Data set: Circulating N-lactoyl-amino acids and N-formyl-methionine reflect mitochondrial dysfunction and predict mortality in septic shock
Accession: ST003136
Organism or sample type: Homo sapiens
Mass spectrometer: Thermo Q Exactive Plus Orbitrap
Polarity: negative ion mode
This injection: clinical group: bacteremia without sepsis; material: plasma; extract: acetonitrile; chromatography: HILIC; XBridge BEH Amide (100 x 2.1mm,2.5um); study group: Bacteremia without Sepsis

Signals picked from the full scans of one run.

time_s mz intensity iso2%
97 792.575 5.9e4 -
97 267.091 5.0e4 -
98 173.118 7.4e5 -
98 255.080 4.7e5 -
98 237.113 4.1e5 -
98 759.566 4.1e5 -
98 134.895 4.0e5 -
98 593.370 3.7e5 -
98 761.581 3.3e5 -
98 183.103 3.3e5 -
98 427.216 3.2e5 -
98 199.134 2.7e5 -
98 413.182 2.5e5 -
98 128.035 2.3e5 -
98 531.302 1.9e5 -
98 619.355 1.3e5 -
98 308.636 1.3e5 -
98 623.380 1.3e5 -
98 443.175 1.2e5 -
98 556.329 9.8e4 -
98 195.066 8.2e4 -
98 139.040 7.8e4 -
98 787.597 7.4e4 -
98 108.046 6.9e4 -
98 224.971 6.4e4 -
98 391.021 4.3e4 -
99 423.239 4.3e5 -
99 138.056 3.5e5 -
99 268.639 1.9e5 -
99 85.030 1.8e5 -
99 494.203 1.4e5 -
99 439.374 1.1e5 -
99 424.198 1.0e5 -
99 389.270 9.6e4 -
99 428.231 9.4e4 -
99 385.239 8.9e4 -
99 425.201 8.5e4 -
99 175.025 7.6e4 -
99 495.207 7.3e4 -
99 328.232 6.9e4 -
